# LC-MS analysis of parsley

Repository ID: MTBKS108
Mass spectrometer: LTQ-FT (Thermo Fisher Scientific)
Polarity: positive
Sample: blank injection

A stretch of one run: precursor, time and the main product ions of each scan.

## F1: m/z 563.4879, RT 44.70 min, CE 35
# up to 15%
430.498, 535.746
# 15 to 50%
255.083, 296.301, 369.656, 371.049, 441.379, 484.250, 494.775, 517.161, 546.156
# over 50%
313.237, 522.097, 544.983

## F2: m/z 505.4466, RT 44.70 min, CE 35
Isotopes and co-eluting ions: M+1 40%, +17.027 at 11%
# up to 15%
463.472, 486.474
# 15 to 50%
174.978, 192.887, 222.239, 293.132, 429.141, 443.786, 458.891, 459.534, 477.345, 495.923
# over 50%
313.274, 488.060

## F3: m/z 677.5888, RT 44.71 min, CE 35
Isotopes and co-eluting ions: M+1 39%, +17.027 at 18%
# 15 to 50%
311.013, 656.589, 657.948
# over 50%
301.344, 363.877, 368.948, 395.202, 499.461, 614.255, 620.074, 630.941, 649.354, 659.151, 665.695

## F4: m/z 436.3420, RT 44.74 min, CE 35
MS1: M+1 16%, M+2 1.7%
# up to 15%
330.366, 377.407, 416.773, 418.404, 427.144, 427.981
# over 50%
391.172

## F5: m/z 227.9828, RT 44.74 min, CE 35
# up to 15%
210.141
# over 50%
186.894

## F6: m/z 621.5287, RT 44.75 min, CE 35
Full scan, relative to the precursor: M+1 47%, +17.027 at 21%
# 15 to 50%
530.419, 547.357, 561.261, 577.702, 594.508
# over 50%
255.086, 313.080, 325.204, 575.984, 603.074

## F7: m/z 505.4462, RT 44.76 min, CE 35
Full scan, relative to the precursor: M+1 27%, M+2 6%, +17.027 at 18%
# 15 to 50%
232.772, 262.197, 311.198, 464.360, 468.209, 496.090
# over 50%
255.098, 313.202, 486.920

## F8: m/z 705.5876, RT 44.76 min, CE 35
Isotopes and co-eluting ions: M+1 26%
# 15 to 50%
467.326, 473.317
# over 50%
660.094, 687.485

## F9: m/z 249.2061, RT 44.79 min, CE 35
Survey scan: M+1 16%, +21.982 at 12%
# up to 15%
101.050, 116.917, 175.030, 221.156, 231.109
# 15 to 50%
114.972
# over 50%
172.971

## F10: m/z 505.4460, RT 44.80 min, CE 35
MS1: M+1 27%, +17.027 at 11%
# 15 to 50%
267.208, 367.083, 401.153, 460.184, 463.815, 470.021, 483.592, 501.973
# over 50%
255.038, 313.331, 371.245, 487.155, 488.195

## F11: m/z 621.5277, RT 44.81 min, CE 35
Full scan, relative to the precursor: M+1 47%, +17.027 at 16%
# 15 to 50%
314.949, 355.778
# over 50%
311.157, 313.235, 375.410, 457.359, 547.245, 563.207, 595.208, 602.470, 603.596, 612.369

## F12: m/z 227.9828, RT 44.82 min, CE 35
# up to 15%
169.112, 209.182, 210.028
# over 50%
186.867

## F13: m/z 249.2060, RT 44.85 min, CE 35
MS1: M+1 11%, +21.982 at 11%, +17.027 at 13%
# up to 15%
117.009, 174.976, 192.997
# 15 to 50%
114.941, 231.141
# over 50%
172.999

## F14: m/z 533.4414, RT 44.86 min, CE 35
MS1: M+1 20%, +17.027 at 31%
# 15 to 50%
455.242, 491.933, 497.502, 515.729, 524.433, 525.183
# over 50%
504.752, 517.120

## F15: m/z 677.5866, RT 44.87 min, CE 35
# over 50%
307.098, 309.385, 509.869, 560.121, 581.221, 618.419, 649.952, 661.405

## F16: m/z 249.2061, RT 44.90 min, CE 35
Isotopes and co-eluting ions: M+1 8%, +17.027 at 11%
# up to 15%
100.995, 116.995, 175.054, 193.101, 202.963, 220.797, 231.086
# 15 to 50%
114.868
# over 50%
173.024

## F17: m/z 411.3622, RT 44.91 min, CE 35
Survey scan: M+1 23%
# up to 15%
163.153, 175.152, 239.299, 248.047, 248.775, 323.106, 325.333, 365.271, 370.103, 371.103, 375.237, 382.013
# 15 to 50%
157.089
# over 50%
393.379

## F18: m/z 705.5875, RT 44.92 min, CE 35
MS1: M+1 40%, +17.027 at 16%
# 15 to 50%
452.166, 538.986, 570.616, 627.801, 659.331, 694.481
# over 50%
681.248

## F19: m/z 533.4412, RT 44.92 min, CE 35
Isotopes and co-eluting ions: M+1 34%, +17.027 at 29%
# up to 15%
244.129, 263.169, 317.178, 421.188, 473.983, 474.990, 486.872, 489.099, 524.681
# 15 to 50%
336.415, 505.206
# over 50%
515.128

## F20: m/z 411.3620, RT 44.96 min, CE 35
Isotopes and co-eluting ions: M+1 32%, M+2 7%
# up to 15%
149.121, 183.019, 211.252, 235.147, 269.178, 353.321, 357.656, 365.011, 369.095, 388.705
# 15 to 50%
156.972, 281.281, 370.166
# over 50%
393.365

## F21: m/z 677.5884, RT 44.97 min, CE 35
# 15 to 50%
412.295, 661.249
# over 50%
313.316, 507.373, 654.790, 659.456, 660.391

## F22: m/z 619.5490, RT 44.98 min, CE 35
# 15 to 50%
233.048, 311.082, 369.367, 427.131, 481.293, 610.194
# over 50%
561.651, 577.782

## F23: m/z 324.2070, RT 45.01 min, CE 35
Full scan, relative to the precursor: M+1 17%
# over 50%
268.135

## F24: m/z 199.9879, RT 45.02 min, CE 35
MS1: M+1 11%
# up to 15%
181.991
# over 50%
158.904

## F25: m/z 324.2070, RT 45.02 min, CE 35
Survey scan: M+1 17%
# up to 15%
307.160
# 15 to 50%
269.184
# over 50%
268.165

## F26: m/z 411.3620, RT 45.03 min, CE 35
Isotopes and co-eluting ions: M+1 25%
# up to 15%
156.958, 161.180, 171.034, 213.185, 253.254, 273.275, 274.970, 289.226, 295.350, 353.184, 378.414, 379.653
# 15 to 50%
383.289
# over 50%
393.393

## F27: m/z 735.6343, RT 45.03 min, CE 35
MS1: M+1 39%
# over 50%
311.284, 368.113, 368.719, 557.409, 690.178, 698.817, 727.562

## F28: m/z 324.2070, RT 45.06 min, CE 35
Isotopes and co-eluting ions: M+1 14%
# up to 15%
212.126
# over 50%
268.157

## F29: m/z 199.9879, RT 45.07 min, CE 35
# up to 15%
182.046
# over 50%
158.932

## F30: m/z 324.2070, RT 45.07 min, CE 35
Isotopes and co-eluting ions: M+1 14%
# up to 15%
212.110
# 15 to 50%
269.179
# over 50%
268.154

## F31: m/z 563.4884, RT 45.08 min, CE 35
# 15 to 50%
180.930, 291.234, 325.323, 369.851, 371.167, 467.330, 505.162, 546.281
# over 50%
255.017, 313.184, 349.159, 535.271, 545.255, 554.454

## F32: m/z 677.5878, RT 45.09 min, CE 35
# 15 to 50%
253.173, 310.968, 369.183, 387.287, 469.094, 503.272, 570.131
# over 50%
660.169

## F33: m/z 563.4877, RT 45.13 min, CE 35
# 15 to 50%
281.097, 282.263, 311.940, 435.673, 459.226, 504.991, 516.939, 519.531, 521.821, 527.365, 543.705
# over 50%
313.225, 524.695, 535.320

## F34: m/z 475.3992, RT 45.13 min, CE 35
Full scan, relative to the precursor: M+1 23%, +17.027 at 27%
# 15 to 50%
190.990, 372.181, 412.060, 417.419, 434.310, 448.753, 460.376, 466.972
# over 50%
457.288, 466.109

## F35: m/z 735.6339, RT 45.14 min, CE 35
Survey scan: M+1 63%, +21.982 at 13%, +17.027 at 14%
# over 50%
485.311, 624.744, 666.385, 693.207

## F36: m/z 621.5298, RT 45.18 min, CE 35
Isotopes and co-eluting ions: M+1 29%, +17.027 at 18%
# 15 to 50%
334.376, 547.525, 559.349, 591.725, 592.918
# over 50%
477.142, 509.245, 603.091

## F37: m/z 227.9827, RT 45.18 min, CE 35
# up to 15%
191.050, 204.802, 209.158, 210.140
# over 50%
186.934

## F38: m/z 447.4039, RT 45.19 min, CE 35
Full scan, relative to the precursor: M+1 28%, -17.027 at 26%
# up to 15%
347.322
# 15 to 50%
202.056, 268.091, 313.362, 372.979, 404.172, 406.346, 426.436, 444.820
# over 50%
254.992, 429.353

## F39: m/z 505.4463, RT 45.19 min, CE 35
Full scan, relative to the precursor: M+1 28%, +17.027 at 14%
# up to 15%
464.371
# 15 to 50%
175.185, 259.857, 311.314, 407.475, 429.339, 442.210, 488.945
# over 50%
254.787, 313.133

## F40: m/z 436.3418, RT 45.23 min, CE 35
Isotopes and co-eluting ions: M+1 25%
# up to 15%
260.776, 377.445, 419.370
# over 50%
391.125

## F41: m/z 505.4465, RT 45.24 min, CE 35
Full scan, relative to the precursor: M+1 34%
# up to 15%
232.849, 375.211
# 15 to 50%
225.251, 255.163, 441.326, 447.385, 462.753, 466.319, 469.832, 487.230, 503.779
# over 50%
312.983, 477.581, 488.171

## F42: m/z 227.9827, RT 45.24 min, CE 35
# up to 15%
169.063, 191.238, 209.161, 209.963
# over 50%
186.958

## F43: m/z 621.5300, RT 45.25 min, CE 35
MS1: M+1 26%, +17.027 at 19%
# 15 to 50%
255.036, 370.998, 421.297, 603.700
# over 50%
313.261, 429.224, 550.924, 571.982, 584.743

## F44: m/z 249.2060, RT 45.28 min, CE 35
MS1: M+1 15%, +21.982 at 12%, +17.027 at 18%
# up to 15%
116.901, 175.026, 203.108
# 15 to 50%
114.900, 231.073
# over 50%
172.979

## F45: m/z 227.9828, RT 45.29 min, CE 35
# up to 15%
209.179, 210.129
# over 50%
186.861

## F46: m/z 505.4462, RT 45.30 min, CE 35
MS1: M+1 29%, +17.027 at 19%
# 15 to 50%
232.964, 313.260, 371.172, 429.502, 478.270, 486.961, 496.448, 497.464
# over 50%
255.116, 378.971, 398.008, 463.827, 468.771, 488.438

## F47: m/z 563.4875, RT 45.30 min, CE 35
# 15 to 50%
163.120, 166.208, 290.852, 294.174, 382.940, 503.200, 521.865, 522.996, 541.538
# over 50%
255.202, 313.264, 325.386

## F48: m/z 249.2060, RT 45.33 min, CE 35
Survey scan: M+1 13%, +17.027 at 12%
# up to 15%
116.886, 174.992, 193.220, 207.964, 231.058
# 15 to 50%
114.981
# over 50%
173.055

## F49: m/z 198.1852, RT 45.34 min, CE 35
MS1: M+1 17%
# 15 to 50%
68.913, 80.932, 94.918, 99.951, 110.982, 114.040, 128.040, 156.919, 180.190
# over 50%
82.976, 92.959, 96.986, 107.073, 120.946

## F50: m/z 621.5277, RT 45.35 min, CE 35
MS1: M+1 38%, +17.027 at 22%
# 15 to 50%
419.428, 429.172, 482.451
# over 50%
254.949, 311.713, 313.349, 517.362

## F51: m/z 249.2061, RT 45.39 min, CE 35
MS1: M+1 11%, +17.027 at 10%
# up to 15%
100.945, 116.909, 174.820, 191.236, 193.154, 207.957, 231.098, 240.086
# 15 to 50%
114.979
# over 50%
173.020

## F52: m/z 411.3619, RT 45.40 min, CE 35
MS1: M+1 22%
# up to 15%
134.990, 143.103, 146.986, 171.189, 182.947, 201.104, 247.199, 365.978, 367.309, 369.764, 390.878
# 15 to 50%
145.107, 396.193
# over 50%
393.286

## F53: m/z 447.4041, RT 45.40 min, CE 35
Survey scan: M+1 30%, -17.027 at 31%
# up to 15%
437.721, 438.437
# 15 to 50%
254.927, 312.749, 313.364, 384.274, 385.778, 424.078, 427.248, 439.521
# over 50%
429.425

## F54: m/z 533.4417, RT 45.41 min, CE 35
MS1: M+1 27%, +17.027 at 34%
# 15 to 50%
341.343, 420.927, 457.461, 471.036, 518.360
# over 50%
283.314, 397.402, 399.069, 478.204, 515.008, 515.971

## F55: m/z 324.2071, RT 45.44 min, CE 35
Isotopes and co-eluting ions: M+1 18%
# up to 15%
212.125
# over 50%
268.154

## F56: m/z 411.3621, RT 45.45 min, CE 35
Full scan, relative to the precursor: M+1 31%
# up to 15%
141.829, 156.979, 163.126, 211.185, 238.861, 247.312, 261.073, 283.259, 299.222, 370.227, 401.486
# 15 to 50%
175.145, 271.198
# over 50%
393.343

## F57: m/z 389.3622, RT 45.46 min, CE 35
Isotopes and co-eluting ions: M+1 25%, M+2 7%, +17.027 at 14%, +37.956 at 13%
# up to 15%
277.138, 307.219, 326.200, 343.849, 345.103, 348.213, 353.343, 368.050
# 15 to 50%
196.998, 313.076, 343.112, 361.110
# over 50%
255.088, 371.321

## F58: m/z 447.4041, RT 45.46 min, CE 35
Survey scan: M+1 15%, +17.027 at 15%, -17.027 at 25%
# up to 15%
283.351, 331.116, 384.352, 393.406, 401.081
# 15 to 50%
212.756, 255.131, 295.016, 299.338, 404.726, 411.417, 426.433
# over 50%
313.260, 429.346

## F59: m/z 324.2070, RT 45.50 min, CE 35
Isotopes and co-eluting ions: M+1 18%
# up to 15%
212.140
# over 50%
268.173

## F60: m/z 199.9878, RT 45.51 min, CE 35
# up to 15%
182.086
# over 50%
158.864
